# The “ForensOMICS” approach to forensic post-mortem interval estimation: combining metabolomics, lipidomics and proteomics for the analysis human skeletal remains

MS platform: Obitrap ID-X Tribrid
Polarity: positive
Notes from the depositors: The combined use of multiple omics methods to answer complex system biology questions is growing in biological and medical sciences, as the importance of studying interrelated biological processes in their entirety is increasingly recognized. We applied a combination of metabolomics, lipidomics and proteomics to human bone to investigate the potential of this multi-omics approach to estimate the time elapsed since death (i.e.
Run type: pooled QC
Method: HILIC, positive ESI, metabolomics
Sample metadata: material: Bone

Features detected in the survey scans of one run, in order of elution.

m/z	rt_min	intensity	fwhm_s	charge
200.127	2.19	6.0e4	8	-
340.357	2.20	1.5e5	3	-
672.464	2.20	1.3e5	4	-
755.023	2.20	1.2e5	5	-
570.451	2.21	2.1e5	5	-
776.534	2.21	1.1e5	4	2
149.023	2.21	6.4e4	22	-
270.144	2.22	1.8e5	7	-
411.321	2.22	1.1e5	3	-
718.493	2.22	8.9e4	4	2
408.310	2.22	8.5e4	5	-
500.357	2.22	8.4e4	3	-
392.315	2.22	8.1e4	4	-
904.827	2.22	5.3e4	6	-
572.465	2.23	3.7e5	6	1
284.330	2.23	2.6e5	3	-
342.372	2.23	2.1e5	4	-
571.354	2.23	8.9e4	4	-
217.106	2.23	6.6e4	6	-
544.434	2.24	1.8e5	6	1
711.158	2.24	1.1e5	5	-
574.480	2.24	1.0e5	4	-
186.112	2.24	9.6e4	8	-
798.547	2.24	9.3e4	4	2
739.172	2.25	3.3e5	7	-
209.116	2.25	2.4e5	4	-
240.159	2.25	2.4e5	4	-
223.153	2.25	2.1e5	10	-
191.106	2.25	1.5e5	5	-
740.507	2.25	1.3e5	4	2
117.102	2.25	1.2e5	4	-
286.309	2.25	1.2e5	3	-
257.099	2.25	1.1e5	4	-
348.253	2.25	1.1e5	2	-
593.367	2.25	1.0e5	3	2
725.834	2.25	1.0e5	3	-
506.391	2.25	7.2e4	3	-
559.138	2.25	6.2e4	6	-
542.419	2.25	6.1e4	4	-
402.269	2.25	5.9e4	4	-
163.111	2.25	5.6e4	2	-
349.183	2.25	5.3e4	4	-
370.229	2.25	5.3e4	6	-
227.127	2.26	2.2e5	4	-
134.063	2.26	1.9e5	2	-
181.122	2.26	8.1e4	6	-
289.211	2.26	5.6e4	3	-
701.146	2.28	3.1e5	7	-
739.840	2.28	2.5e5	6	-
588.460	2.28	2.0e5	9	1
740.175	2.28	1.4e5	5	-
409.305	2.28	1.3e5	4	-
252.159	2.28	7.2e4	9	-
820.561	2.28	6.2e4	4	2
350.232	2.28	6.1e4	7	-
762.519	2.28	5.9e4	3	2
784.532	2.28	5.9e4	6	-
229.190	2.28	5.8e4	3	-
366.225	2.29	9.1e4	10	-
559.388	2.29	8.2e4	8	-
567.727	2.29	7.5e4	4	-
344.242	2.29	6.5e4	4	-
228.268	2.30	2.0e5	4	-
144.065	2.30	8.1e4	6	-
267.179	2.30	7.7e4	5	-
582.401	2.30	5.8e4	6	3
285.130	2.31	7.1e4	4	-
183.112	2.31	6.0e4	5	-
222.148	2.32	1.2e5	5	-
581.151	2.32	1.1e5	8	-
215.102	2.32	1.1e5	6	-
569.893	2.32	7.7e4	7	-
452.321	2.32	6.4e4	23	-
537.534	2.32	6.3e4	7	-
715.152	2.32	3.5e5	7	3
336.252	2.32	2.6e5	3	-
753.847	2.32	2.5e5	7	3
362.305	2.32	2.3e5	4	1
729.828	2.32	2.3e5	5	3
570.144	2.32	2.3e5	3	-
734.519	2.32	2.2e5	5	-
768.523	2.32	2.1e5	6	3
400.378	2.32	1.9e5	2	-
365.280	2.32	1.7e5	3	-
383.290	2.32	1.6e5	5	-
783.532	2.32	1.6e5	3	-
580.900	2.32	1.5e5	5	-
728.586	2.32	1.4e5	7	-
580.428	2.32	1.4e5	14	-
219.174	2.32	1.4e5	5	-
257.174	2.32	1.2e5	7	-
430.298	2.32	1.2e5	3	-
638.971	2.32	1.1e5	9	-
274.200	2.32	1.1e5	6	-
744.581	2.32	1.1e5	16	-
570.395	2.32	1.0e5	6	-
448.341	2.32	9.4e4	4	-
305.156	2.32	7.9e4	7	-
264.231	2.32	7.8e4	7	-
637.394	2.32	7.7e4	3	-
266.174	2.32	7.5e4	7	-
384.295	2.32	7.2e4	14	-
199.107	2.32	7.0e4	7	-
496.419	2.32	6.9e4	9	-
275.138	2.32	6.5e4	3	-
405.272	2.32	6.5e4	2	-
296.183	2.32	6.4e4	5	-
310.136	2.32	6.2e4	4	-
314.170	2.32	6.1e4	5	-
256.190	2.32	6.1e4	6	-
295.162	2.32	5.8e4	2	-
383.334	2.32	5.6e4	7	-
611.753	2.32	5.6e4	5	-
356.352	2.32	5.1e4	5	-
434.326	2.35	2.6e5	3	1
382.331	2.35	2.1e5	9	-
273.144	2.35	1.6e5	4	-
398.289	2.35	1.5e5	9	-
769.191	2.35	1.4e5	5	-
295.125	2.35	1.3e5	4	-
459.488	2.35	1.3e5	3	-
783.197	2.35	1.3e5	6	-
745.172	2.35	1.2e5	7	-
964.711	2.35	1.1e5	14	-
275.184	2.35	1.0e5	6	-
384.347	2.35	9.2e4	6	-
783.866	2.35	7.7e4	5	-
364.186	2.35	7.3e4	4	-
518.419	2.35	6.8e4	4	-
322.237	2.35	5.9e4	6	-
221.153	2.35	5.9e4	9	-
255.133	2.35	5.5e4	6	-
287.080	2.35	5.3e4	4	-
297.166	2.36	3.3e5	7	-
240.122	2.36	2.7e5	6	-
295.151	2.36	1.6e5	7	-
188.127	2.36	1.5e5	3	-
258.169	2.36	1.3e5	6	-
142.122	2.36	1.3e5	4	-
239.163	2.36	1.1e5	9	-
372.347	2.36	1.1e5	3	-
660.984	2.36	1.1e5	7	-
153.090	2.36	1.0e5	3	-
244.205	2.36	9.3e4	3	-
428.282	2.36	8.5e4	3	-
493.983	2.36	8.5e4	18	-
152.106	2.36	7.9e4	4	-
129.102	2.36	7.3e4	6	-
211.143	2.36	6.6e4	7	-
668.982	2.36	6.5e4	10	-
581.401	2.36	6.1e4	6	-
255.158	2.36	5.8e4	8	-
596.376	2.36	5.2e4	5	-
574.394	2.36	5.1e4	6	-
558.414	2.39	2.6e5	5	-
687.430	2.39	2.3e5	3	-
220.132	2.39	2.1e5	3	-
744.503	2.39	1.9e5	4	3
340.196	2.39	1.8e5	4	-
229.154	2.39	1.7e5	5	-
592.157	2.39	1.5e5	2	-
242.174	2.39	1.3e5	4	-
705.010	2.39	1.2e5	14	-
567.360	2.39	1.2e5	7	-
282.167	2.39	1.2e5	5	-
621.893	2.39	1.2e5	11	2
759.178	2.39	1.1e5	5	3
614.170	2.39	1.1e5	5	-
613.919	2.39	1.0e5	4	-
252.120	2.39	9.9e4	4	-
603.164	2.39	9.8e4	4	-
348.289	2.39	9.3e4	6	-
320.293	2.39	9.3e4	2	-
812.882	2.39	9.1e4	3	-
200.242	2.39	8.8e4	4	-
251.136	2.39	8.7e4	7	-
773.853	2.39	8.5e4	4	3
371.240	2.39	8.3e4	5	-
798.543	2.39	8.1e4	5	-
690.995	2.39	7.9e4	4	-
521.333	2.39	7.9e4	18	-
536.402	2.39	7.8e4	20	-
123.116	2.39	7.5e4	5	-
757.034	2.39	7.4e4	9	-
931.633	2.39	7.3e4	10	-
412.341	2.39	7.1e4	11	-
624.955	2.39	6.9e4	6	-
577.867	2.39	6.7e4	15	-
745.506	2.39	6.7e4	3	-
602.913	2.39	6.2e4	3	-
424.362	2.39	6.2e4	19	-
713.008	2.39	6.2e4	8	-
442.388	2.39	6.1e4	2	-
540.445	2.39	6.0e4	9	-
504.403	2.40	1.9e5	3	-
443.232	2.40	1.8e5	3	-
368.315	2.40	1.5e5	8	-
494.811	2.40	1.5e5	16	-
346.258	2.40	1.5e5	3	-
832.633	2.40	1.2e5	10	1
362.253	2.40	1.1e5	6	-
402.266	2.40	9.4e4	4	-
349.183	2.40	8.3e4	3	-
328.247	2.40	7.6e4	3	-
921.689	2.40	6.2e4	6	-
949.720	2.41	1.1e5	22	-
477.309	2.41	9.9e4	18	-
671.460	2.41	7.9e4	3	-
612.503	2.41	7.7e4	21	-
452.393	2.41	7.3e4	9	-
585.149	2.41	7.0e4	3	-
754.473	2.41	6.9e4	9	-
666.421	2.41	6.8e4	12	-
740.462	2.41	6.7e4	18	-
842.023	2.41	6.0e4	7	-
260.185	2.41	5.6e4	6	-
946.653	2.41	5.4e4	8	-
127.050	2.42	6.2e4	5	-
367.269	2.42	5.9e4	21	-
294.130	2.44	2.5e5	7	-
272.148	2.44	2.1e5	8	1
412.305	2.44	1.0e5	10	-
189.094	2.44	9.8e4	5	-
841.521	2.44	6.1e4	11	-
646.969	2.44	5.7e4	18	-
293.110	2.44	5.4e4	2	-
209.137	2.45	1.8e5	8	-
306.205	2.46	2.3e5	6	-
182.092	2.46	6.7e4	8	-
186.221	2.48	1.5e5	4	-
508.324	2.48	1.3e5	8	-
137.070	2.48	9.5e4	13	-
775.482	2.48	9.0e4	12	-
471.795	2.48	7.9e4	6	-
490.388	2.48	7.8e4	6	-
569.067	2.48	6.7e4	8	-
327.380	2.48	5.1e4	6	-
557.913	2.49	3.1e5	16	-
616.456	2.49	2.9e5	9	-
904.690	2.49	2.8e5	8	1
505.890	2.49	2.6e5	9	2
608.383	2.49	2.2e5	6	1
668.480	2.49	2.2e5	5	-
800.056	2.49	2.1e5	4	-
624.454	2.49	1.9e5	5	-
621.391	2.49	1.9e5	3	-
550.417	2.49	1.7e5	12	-
382.295	2.49	1.5e5	5	-
721.505	2.49	1.4e5	5	-
180.101	2.49	1.3e5	8	-
428.336	2.49	1.3e5	4	-
469.360	2.49	1.2e5	4	-
640.534	2.49	1.2e5	11	-
731.958	2.49	1.1e5	9	2
423.274	2.49	1.1e5	2	-
489.313	2.49	1.1e5	5	-
508.456	2.49	9.3e4	8	-
616.958	2.49	9.3e4	8	-
690.995	2.49	9.2e4	3	-
663.452	2.49	9.0e4	7	-
468.388	2.49	8.4e4	8	-
539.717	2.49	8.2e4	11	-
844.583	2.49	8.2e4	4	-
508.993	2.49	8.1e4	4	-
479.308	2.49	7.8e4	13	-
525.323	2.49	7.7e4	4	-
369.383	2.49	7.6e4	4	-
700.476	2.49	7.6e4	5	-
438.332	2.49	7.6e4	4	-
553.019	2.49	7.6e4	5	-
817.642	2.49	7.5e4	7	-
599.880	2.49	7.5e4	20	-
514.389	2.49	7.5e4	20	-
108.055	2.49	7.4e4	6	-
496.420	2.49	7.2e4	6	-
307.209	2.49	7.1e4	6	-
538.343	2.49	7.0e4	6	-
729.589	2.49	6.9e4	13	-
512.414	2.49	6.9e4	7	-
578.745	2.49	6.8e4	2	-
445.287	2.49	6.7e4	9	-
192.138	2.49	6.7e4	17	-
921.688	2.49	6.6e4	5	-
464.633	2.49	6.5e4	5	-
124.086	2.49	6.4e4	19	-
305.156	2.49	6.3e4	4	-
349.183	2.49	5.6e4	3	-
686.135	2.49	5.5e4	4	-
333.253	2.50	7.3e4	4	-
596.711	2.51	7.4e4	6	-
328.195	2.51	6.9e4	4	-
416.248	2.52	1.3e5	4	-
253.164	2.52	1.1e5	6	-
372.222	2.52	1.0e5	4	-
338.193	2.52	9.5e4	4	-
238.164	2.52	8.6e4	3	-
412.317	2.53	9.0e4	4	-
460.274	2.54	9.7e4	5	-
443.285	2.54	7.3e4	5	-
719.465	2.54	5.8e4	4	-
298.200	2.55	1.4e5	4	-
356.181	2.55	1.2e5	5	-
472.983	2.55	7.1e4	2	-
240.159	2.55	6.2e4	3	-
741.476	2.55	5.3e4	5	2
326.377	2.56	3.3e5	8	-
514.009	2.56	3.0e5	3	-
284.160	2.56	2.4e5	6	-
312.201	2.56	2.3e5	3	-
501.014	2.56	2.1e5	2	-
772.612	2.56	1.9e5	11	-
516.007	2.56	1.9e5	2	-
880.111	2.56	1.7e5	2	-
396.241	2.56	1.7e5	4	-
231.097	2.56	1.7e5	4	-
429.332	2.56	1.6e5	2	-
682.997	2.56	1.5e5	2	-
346.258	2.56	1.5e5	2	-
763.490	2.56	1.4e5	3	-
326.231	2.56	1.3e5	4	-
993.746	2.56	1.3e5	7	-
920.685	2.56	1.2e5	7	-
325.227	2.56	1.2e5	5	-
297.190	2.56	1.2e5	3	-
596.508	2.56	1.2e5	8	-
279.131	2.56	1.1e5	4	-
700.555	2.56	1.1e5	6	-
656.529	2.56	1.1e5	14	-
861.668	2.56	1.1e5	8	-
877.662	2.56	1.1e5	2	-
483.877	2.56	1.0e5	3	-
272.185	2.56	8.9e4	2	-
504.300	2.56	8.8e4	3	-
503.012	2.56	8.8e4	2	-
775.984	2.56	8.6e4	18	-
612.760	2.56	8.4e4	2	-
191.091	2.56	8.4e4	2	-
568.476	2.56	8.1e4	16	-
524.450	2.56	7.9e4	8	-
316.211	2.56	7.6e4	3	-
614.481	2.56	6.9e4	20	-
314.216	2.56	6.8e4	3	-
257.149	2.57	1.7e5	3	-
407.290	2.57	9.1e4	3	-
371.160	2.58	3.0e5	3	-
342.165	2.58	1.3e5	3	-
245.149	2.58	1.3e5	2	-
146.980	2.59	3.6e5	3	-
198.112	2.59	3.5e5	3	-
344.181	2.59	3.1e5	4	-
227.138	2.59	2.9e5	3	-
239.138	2.59	2.8e5	3	-
256.165	2.59	2.4e5	3	-
275.200	2.59	2.3e5	5	-
245.112	2.59	2.3e5	4	-
271.164	2.59	2.2e5	3	-
312.191	2.59	2.2e5	4	-
232.027	2.59	2.2e5	2	-
309.205	2.59	2.2e5	5	-
364.269	2.59	2.1e5	3	-
330.201	2.59	2.1e5	3	-
128.070	2.59	2.0e5	4	-
349.258	2.59	1.9e5	3	-
246.169	2.59	1.9e5	3	-
335.221	2.59	1.8e5	5	-
329.218	2.59	1.8e5	2	-
359.191	2.59	1.7e5	3	-
197.091	2.59	1.7e5	3	-
182.081	2.59	1.7e5	2	-
244.154	2.59	1.7e5	4	-
269.149	2.59	1.6e5	3	-
300.155	2.59	1.6e5	3	-
428.373	2.59	1.6e5	3	-
385.208	2.59	1.6e5	3	-
312.154	2.59	1.5e5	4	-
211.107	2.59	1.5e5	5	-
317.210	2.59	1.5e5	5	-
821.510	2.59	1.5e5	5	-
356.217	2.59	1.4e5	3	-
429.270	2.59	1.4e5	2	-
299.199	2.59	1.3e5	3	-
123.044	2.59	1.3e5	2	-
295.226	2.59	1.3e5	6	-
156.101	2.59	1.3e5	3	-
362.253	2.59	1.3e5	3	-
404.264	2.59	1.2e5	3	-
463.254	2.59	1.2e5	3	-
361.237	2.59	1.2e5	2	-
293.160	2.59	1.1e5	2	-
116.070	2.59	1.1e5	5	-
397.244	2.59	1.1e5	2	-
205.097	2.59	1.1e5	3	-
225.123	2.59	1.1e5	3	-
322.200	2.59	1.0e5	9	-
353.232	2.59	9.9e4	3	-
402.233	2.59	9.7e4	4	-
329.231	2.59	9.7e4	4	-
271.128	2.59	9.6e4	6	-
387.238	2.59	9.1e4	3	-
103.955	2.59	9.0e4	4	-
